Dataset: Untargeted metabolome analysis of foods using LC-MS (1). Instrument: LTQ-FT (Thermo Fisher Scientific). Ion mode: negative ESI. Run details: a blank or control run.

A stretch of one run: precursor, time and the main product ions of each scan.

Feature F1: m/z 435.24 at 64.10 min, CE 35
416.94 : 100.0
355.30 : 56.5
388.97 : 41.9
399.06 : 27.0
353.45 : 25.4
417.56 : 24.5
400.28 : 22.2
391.58 : 20.8
290.11 : 15.3
398.26 : 14.5
406.30 : 12.9
399.67 : 12.2
366.99 : 12.1
371.27 : 10.5

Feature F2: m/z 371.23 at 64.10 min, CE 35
353.27 : 100.0
335.37 : 11.9
355.17 : 11.5
327.16 : 5.0
325.35 : 4.5
311.46 : 3.4
171.20 : 2.6
309.23 : 2.3
271.18 : 2.2
135.01 : 2.2
313.12 : 2.1
299.23 : 2.1

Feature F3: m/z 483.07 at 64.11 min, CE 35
465.06 : 100.0
437.12 : 91.3
403.86 : 52.5
419.98 : 51.4
423.56 : 49.6
439.22 : 47.8
438.50 : 46.8
474.00 : 41.5
294.75 : 40.2
445.21 : 38.8
448.04 : 35.3
465.80 : 31.4
221.11 : 30.7
365.99 : 29.3

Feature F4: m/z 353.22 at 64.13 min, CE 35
335.24 : 100.0
337.41 : 23.3
307.01 : 12.0
317.23 : 11.1
259.17 : 6.5
262.90 : 3.8
295.22 : 3.3
255.34 : 3.1
309.34 : 3.0
258.02 : 3.0
152.85 : 2.6
314.82 : 2.6
333.38 : 2.5
229.39 : 2.4

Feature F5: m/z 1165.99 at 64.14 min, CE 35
1005.97 : 100.0
1006.60 : 31.7
824.28 : 25.6
1121.52 : 15.9
1039.03 : 6.4
874.32 : 3.9
905.92 : 3.5
1147.49 : 2.9

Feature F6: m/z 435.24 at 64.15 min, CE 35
417.27 : 100.0
400.33 : 34.2
355.28 : 20.0
399.00 : 18.6
390.89 : 17.8
420.05 : 16.5
398.18 : 15.4
389.46 : 13.8
378.33 : 12.9
388.67 : 11.2
392.53 : 10.4
321.22 : 9.5
235.51 : 8.7
375.27 : 8.5

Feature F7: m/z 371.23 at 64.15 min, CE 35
353.30 : 100.0
335.28 : 11.9
325.31 : 9.2
327.25 : 4.5
240.99 : 3.9
313.05 : 3.3
355.20 : 2.2

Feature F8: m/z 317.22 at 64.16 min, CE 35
299.26 : 100.0
272.85 : 4.4
271.10 : 4.1
301.25 : 3.9
237.18 : 2.6
300.03 : 2.6
281.33 : 2.4

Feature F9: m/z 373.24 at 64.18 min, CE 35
355.32 : 100.0
337.25 : 25.8
327.11 : 13.1
299.35 : 7.4
285.26 : 6.6
329.11 : 6.6
357.21 : 6.4
336.12 : 4.6
311.14 : 4.6
239.54 : 4.0
259.11 : 3.6
289.06 : 3.5
339.23 : 3.1
287.39 : 2.7

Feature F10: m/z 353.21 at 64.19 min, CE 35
335.17 : 100.0
337.29 : 11.8
259.24 : 9.2
309.29 : 6.4
335.99 : 5.4
307.05 : 5.0
344.63 : 3.7
257.23 : 3.7
224.96 : 3.3
308.65 : 2.4
195.10 : 2.2
239.29 : 2.2
269.25 : 2.1
317.40 : 2.1

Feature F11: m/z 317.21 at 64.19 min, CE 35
299.22 : 100.0
281.27 : 3.4
221.11 : 2.4

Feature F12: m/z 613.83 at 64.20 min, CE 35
568.15 : 100.0
577.72 : 53.2
595.12 : 48.8
429.03 : 46.3
517.25 : 40.2
567.43 : 37.8
570.02 : 35.1
580.86 : 32.4
596.72 : 29.9
587.36 : 26.2
485.16 : 25.7
545.22 : 21.0
595.93 : 19.5
604.69 : 17.4

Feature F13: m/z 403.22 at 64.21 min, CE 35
385.15 : 100.0
357.07 : 40.2
367.32 : 27.3
231.21 : 19.0
289.18 : 14.8
247.17 : 14.3
339.40 : 13.0
365.42 : 12.9
261.36 : 12.9
255.47 : 11.6
299.19 : 11.1
313.09 : 10.8
331.19 : 10.2
303.18 : 8.0

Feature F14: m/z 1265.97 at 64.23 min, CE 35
1106.18 : 100.0
1247.14 : 12.6

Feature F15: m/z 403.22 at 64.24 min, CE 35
385.26 : 100.0
357.17 : 34.7
233.19 : 17.0
359.41 : 15.9
339.37 : 14.6
311.21 : 13.4
342.02 : 11.3
293.24 : 10.7
403.17 : 10.5
343.20 : 9.8
367.25 : 9.2
215.41 : 8.3
315.04 : 8.2
331.16 : 8.2

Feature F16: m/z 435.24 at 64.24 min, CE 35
416.97 : 100.0
418.04 : 33.3
375.19 : 22.3
400.33 : 20.8
339.35 : 17.5
348.96 : 17.3
371.25 : 15.9
343.32 : 15.8
377.44 : 13.6
407.08 : 12.8
391.05 : 12.5
212.11 : 11.9
389.05 : 10.8
362.01 : 9.0

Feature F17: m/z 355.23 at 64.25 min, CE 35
337.26 : 100.0
339.22 : 24.8
311.19 : 17.5
319.31 : 7.4
309.27 : 6.8
285.28 : 6.1
312.16 : 4.0
295.40 : 3.5
213.24 : 3.1
346.39 : 2.9
258.52 : 2.8
271.17 : 2.6
171.17 : 2.6
335.39 : 2.6

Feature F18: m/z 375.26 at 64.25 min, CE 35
357.20 : 100.0
329.24 : 18.4
331.06 : 12.6
339.19 : 12.2
343.22 : 11.6
357.94 : 6.2
277.47 : 4.8
297.53 : 4.7
337.01 : 4.7
341.30 : 4.7
313.32 : 4.5
271.24 : 3.4
355.31 : 3.2
269.20 : 3.1

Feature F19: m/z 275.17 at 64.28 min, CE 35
257.23 : 100.0
259.23 : 2.9

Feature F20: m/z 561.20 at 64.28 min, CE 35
515.04 : 100.0
543.14 : 59.7
525.40 : 25.0
415.27 : 23.4
433.32 : 18.0
464.77 : 14.8
441.20 : 13.8
257.80 : 13.4
545.48 : 13.2
475.40 : 10.8
413.37 : 10.8
493.09 : 10.7
364.83 : 10.5
273.30 : 9.8

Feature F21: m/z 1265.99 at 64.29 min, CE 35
1106.02 : 100.0
1204.39 : 46.9
1209.27 : 27.3
1181.99 : 25.7
820.51 : 18.0
980.37 : 16.7
1173.85 : 6.5
1266.30 : 3.9

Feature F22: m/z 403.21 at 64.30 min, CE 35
357.04 : 100.0
385.23 : 67.1
367.04 : 49.9
303.30 : 32.0
358.70 : 24.9
259.14 : 21.8
287.06 : 19.4
275.20 : 19.1
339.32 : 18.8
359.76 : 18.4
323.60 : 16.5
219.18 : 16.5
289.08 : 15.3
233.23 : 14.4

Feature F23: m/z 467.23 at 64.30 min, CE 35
421.33 : 100.0
449.24 : 100.0
431.23 : 54.8
450.04 : 45.1
371.15 : 42.5
408.94 : 38.9
423.88 : 36.1
422.97 : 35.0
428.71 : 31.3
453.37 : 30.5
376.94 : 28.3
325.08 : 27.4
290.32 : 25.8
420.13 : 21.3

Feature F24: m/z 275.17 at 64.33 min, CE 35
257.14 : 100.0
259.28 : 2.3

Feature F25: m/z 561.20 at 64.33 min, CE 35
542.99 : 100.0
514.18 : 80.6
515.47 : 68.2
539.27 : 56.2
535.27 : 39.9
443.03 : 37.7
295.84 : 24.8
561.09 : 24.2
481.74 : 23.3
543.88 : 23.0
377.19 : 22.6
517.26 : 22.0
493.14 : 18.0
489.28 : 17.4

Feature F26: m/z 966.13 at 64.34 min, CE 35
806.14 : 100.0
906.20 : 23.6
928.81 : 15.2
965.89 : 15.1
865.57 : 14.7
952.50 : 13.8
723.14 : 8.7
635.22 : 8.7
718.19 : 4.4
930.13 : 4.0

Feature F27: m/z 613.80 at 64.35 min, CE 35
595.24 : 100.0
592.88 : 82.0
413.12 : 56.0
567.21 : 52.3
596.09 : 49.9
516.87 : 41.3
577.31 : 34.1
401.12 : 33.6
445.05 : 32.8
554.51 : 32.0
551.12 : 29.0
441.06 : 28.8
586.56 : 28.1
361.66 : 28.0

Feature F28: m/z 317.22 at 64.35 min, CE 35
299.26 : 100.0
270.96 : 4.8
273.16 : 2.9
239.16 : 2.2

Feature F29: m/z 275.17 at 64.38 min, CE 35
257.18 : 100.0
259.12 : 3.1

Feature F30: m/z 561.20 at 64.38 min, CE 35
515.31 : 100.0
552.37 : 59.5
537.42 : 58.2
542.71 : 24.7
514.47 : 23.2
543.51 : 20.3
465.19 : 14.9
319.91 : 13.6
507.09 : 13.1
516.98 : 12.2
258.32 : 10.9
261.42 : 10.6
516.16 : 10.4
469.12 : 9.7

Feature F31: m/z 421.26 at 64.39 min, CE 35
357.45 : 100.0
375.30 : 82.9
325.31 : 78.7
402.85 : 55.5
341.53 : 46.5
403.59 : 32.9
343.25 : 24.7
377.12 : 24.6
275.46 : 22.9
194.89 : 19.6
353.67 : 18.8
385.41 : 18.5
367.16 : 17.1
241.23 : 13.6

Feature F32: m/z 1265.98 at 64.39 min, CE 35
1105.91 : 100.0
906.03 : 28.6
1199.31 : 18.2
893.98 : 15.8
1005.98 : 15.0
1181.98 : 9.6
1249.93 : 8.6
1184.13 : 7.2
1067.18 : 6.8

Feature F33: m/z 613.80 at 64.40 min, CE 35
577.27 : 100.0
567.12 : 85.9
569.05 : 54.9
590.60 : 51.7
568.19 : 51.2
595.29 : 46.9
596.36 : 34.8
460.16 : 32.3
477.75 : 30.6
469.09 : 29.6
466.56 : 27.3
524.19 : 27.1
525.13 : 27.0
572.21 : 24.9

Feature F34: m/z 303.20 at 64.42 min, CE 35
285.21 : 100.0
223.19 : 3.4
287.34 : 3.3
257.19 : 2.7
219.18 : 2.4

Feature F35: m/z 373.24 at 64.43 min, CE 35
355.28 : 100.0
327.23 : 21.2
337.30 : 20.1
311.12 : 10.8
357.42 : 8.9
329.21 : 6.3
305.13 : 4.5
273.43 : 3.9
281.17 : 3.6
313.39 : 3.4
182.91 : 2.7
293.44 : 2.7
350.63 : 2.6
347.88 : 2.6

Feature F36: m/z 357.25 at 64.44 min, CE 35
339.27 : 100.0
311.16 : 13.3
341.27 : 12.5
312.86 : 9.4
323.06 : 7.8
321.05 : 6.2
263.27 : 6.1
285.38 : 5.8
267.16 : 3.9
269.28 : 3.8
340.12 : 3.6
297.26 : 3.5
271.35 : 3.4
283.38 : 3.4

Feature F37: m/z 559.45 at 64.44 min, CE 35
513.18 : 100.0
541.35 : 43.5
463.18 : 36.4
540.71 : 35.4
495.57 : 28.6
377.51 : 20.2
550.76 : 16.1
496.24 : 12.9
445.17 : 12.8
555.92 : 12.6
497.25 : 12.2
521.43 : 11.9
339.29 : 11.4
505.11 : 11.2

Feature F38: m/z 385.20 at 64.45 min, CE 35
367.25 : 100.0
341.12 : 30.0
349.25 : 17.8
339.24 : 12.8
342.21 : 10.4
338.61 : 10.0
323.29 : 8.3
325.34 : 8.2
243.11 : 7.3
353.18 : 7.0
185.27 : 6.7
350.19 : 6.4
269.14 : 5.9
123.08 : 4.9

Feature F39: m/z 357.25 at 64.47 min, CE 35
339.28 : 100.0
341.36 : 18.7
311.04 : 14.0
313.04 : 6.7
295.30 : 4.7
269.31 : 4.2
322.03 : 3.3
287.30 : 3.2
340.27 : 2.9
323.35 : 2.9
283.27 : 2.8
299.25 : 2.6
314.57 : 2.4
184.98 : 2.3

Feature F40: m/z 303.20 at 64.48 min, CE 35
285.21 : 100.0
241.27 : 3.8
287.23 : 3.4
267.14 : 2.1

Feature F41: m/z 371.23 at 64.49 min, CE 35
353.32 : 100.0
335.18 : 8.0
325.29 : 6.0
327.34 : 5.3
355.37 : 3.4
313.08 : 3.3
241.61 : 3.3
135.04 : 3.2
309.27 : 3.0
229.01 : 2.9
267.46 : 2.9
329.00 : 2.8
311.29 : 2.5

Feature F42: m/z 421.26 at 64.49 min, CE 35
403.28 : 100.0
386.20 : 81.6
357.27 : 70.8
375.11 : 46.8
325.34 : 44.2
378.10 : 35.7
404.00 : 34.9
323.28 : 30.6
383.92 : 28.3
397.93 : 28.0
339.23 : 25.4
335.21 : 24.1
343.10 : 23.8
377.21 : 23.6

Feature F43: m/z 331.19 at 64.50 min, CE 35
313.25 : 100.0
295.23 : 26.8
235.03 : 9.8
216.98 : 5.4
284.93 : 4.6
269.24 : 3.9
237.23 : 3.6
287.20 : 3.4
303.38 : 2.3
273.05 : 2.3

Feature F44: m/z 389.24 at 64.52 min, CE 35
371.26 : 100.0
343.09 : 44.2
353.32 : 25.2
261.32 : 12.6
344.96 : 12.2
247.13 : 10.8
361.02 : 8.5
205.18 : 8.0
373.70 : 7.9
157.13 : 7.6
187.06 : 6.7
303.04 : 6.3
329.04 : 5.9
327.46 : 5.7

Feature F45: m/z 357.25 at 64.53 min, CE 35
339.28 : 100.0
341.28 : 22.8
323.29 : 9.7
310.94 : 8.6
321.33 : 6.6
199.12 : 3.9
243.20 : 3.5
285.34 : 3.4
313.07 : 2.6
311.88 : 2.2

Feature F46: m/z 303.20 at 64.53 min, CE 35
285.31 : 100.0
287.26 : 2.4
259.07 : 2.4

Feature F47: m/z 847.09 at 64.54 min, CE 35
828.83 : 100.0
823.86 : 93.8
540.77 : 57.4
481.09 : 40.8
829.66 : 37.1
592.23 : 28.8
832.76 : 27.7
810.86 : 20.3
670.61 : 18.3
515.39 : 17.2
488.55 : 17.0
802.40 : 13.9
814.67 : 10.3
810.24 : 6.1

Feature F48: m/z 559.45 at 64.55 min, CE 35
513.04 : 100.0
541.85 : 73.6
463.09 : 70.8
523.27 : 63.5
541.05 : 61.8
515.09 : 50.3
490.96 : 38.4
514.12 : 29.0
488.15 : 26.0
528.61 : 23.4
479.69 : 22.5
342.06 : 19.2
335.06 : 18.6
559.79 : 14.9

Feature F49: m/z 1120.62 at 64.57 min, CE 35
1120.36 : 100.0
1034.64 : 63.6
1074.81 : 44.4
863.98 : 32.8
1079.60 : 17.2
977.78 : 16.8
1076.51 : 9.3

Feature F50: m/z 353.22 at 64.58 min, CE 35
335.21 : 100.0
259.28 : 19.2
317.03 : 14.4
337.20 : 10.7
309.23 : 7.4
257.30 : 7.1
307.01 : 5.7
310.18 : 3.9
289.27 : 3.0
317.93 : 2.9
142.94 : 2.6
315.04 : 2.5
239.03 : 2.0

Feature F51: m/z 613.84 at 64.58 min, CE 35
567.38 : 100.0
595.11 : 92.7
596.16 : 26.8
604.35 : 16.8
399.14 : 14.8
357.20 : 14.2
501.38 : 12.7
539.95 : 11.5
554.16 : 10.7
579.55 : 9.8
287.32 : 9.4
377.17 : 8.5
515.50 : 8.5
463.12 : 8.3

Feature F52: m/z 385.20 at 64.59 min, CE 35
367.29 : 100.0
338.99 : 25.2
323.04 : 24.6
341.18 : 22.8
366.55 : 22.2
349.48 : 14.4
356.71 : 13.1
370.29 : 9.5
317.01 : 9.5
291.23 : 9.2
358.15 : 9.0
385.35 : 8.0
327.20 : 7.2
353.32 : 7.1

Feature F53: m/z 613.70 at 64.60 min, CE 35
595.22 : 100.0
567.11 : 81.6
590.38 : 53.5
597.10 : 47.7
570.71 : 43.2
514.20 : 27.0
577.54 : 26.0
355.59 : 24.4
539.51 : 22.0
613.71 : 22.0
591.05 : 20.2
375.48 : 17.8
438.22 : 14.9
549.59 : 14.9

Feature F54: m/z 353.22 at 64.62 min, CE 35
335.21 : 100.0
337.35 : 18.4
309.36 : 7.1
307.09 : 6.9
237.26 : 4.2
259.33 : 4.0
240.81 : 3.9
336.13 : 3.7
316.13 : 3.2
293.40 : 3.1
317.12 : 3.0
295.10 : 2.7
296.83 : 2.7
281.40 : 2.4

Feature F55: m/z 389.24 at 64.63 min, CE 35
371.21 : 100.0
293.11 : 36.2
343.09 : 34.2
344.95 : 15.5
353.29 : 15.2
275.28 : 12.8
261.16 : 12.2
289.49 : 9.5
314.17 : 7.0
214.09 : 6.6
320.97 : 6.4
231.39 : 6.3
254.09 : 6.0
389.54 : 5.8

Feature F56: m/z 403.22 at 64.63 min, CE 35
357.27 : 100.0
385.12 : 61.9
261.21 : 28.9
288.99 : 26.5
303.44 : 21.2
367.27 : 15.7
306.82 : 15.3
394.53 : 14.8
322.23 : 13.9
358.79 : 13.9
353.16 : 13.3
205.26 : 12.9
273.29 : 12.4
365.21 : 12.1

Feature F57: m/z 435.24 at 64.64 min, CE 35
416.95 : 100.0
389.14 : 90.6
419.34 : 50.1
400.15 : 39.6
399.26 : 39.1
391.20 : 23.4
398.04 : 22.3
420.23 : 19.2
371.13 : 17.1
273.18 : 12.8
263.81 : 11.5
321.21 : 11.1
426.52 : 10.0
341.32 : 8.5

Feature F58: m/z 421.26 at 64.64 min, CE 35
375.16 : 100.0
357.38 : 79.0
325.21 : 53.5
339.40 : 36.0
412.00 : 32.1
403.14 : 27.1
385.39 : 23.1
333.62 : 16.7
386.35 : 16.7
403.85 : 16.2
277.20 : 15.8
267.22 : 14.9
287.22 : 13.3
384.14 : 12.8

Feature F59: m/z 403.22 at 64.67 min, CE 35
357.05 : 100.0
385.14 : 98.7
361.09 : 41.8
275.07 : 29.0
315.32 : 27.4
307.01 : 23.9
367.36 : 19.2
219.19 : 17.0
172.98 : 15.6
231.12 : 15.4
339.22 : 15.2
303.07 : 14.1
227.34 : 14.1
198.88 : 12.4

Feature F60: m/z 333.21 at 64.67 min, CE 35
315.34 : 100.0
297.24 : 16.2
271.28 : 9.4
287.03 : 8.3
255.13 : 8.0
261.22 : 5.8
314.73 : 4.9
217.09 : 4.8
289.88 : 4.6
164.72 : 3.1
234.91 : 2.5
124.07 : 2.4
299.37 : 2.4
316.23 : 2.1
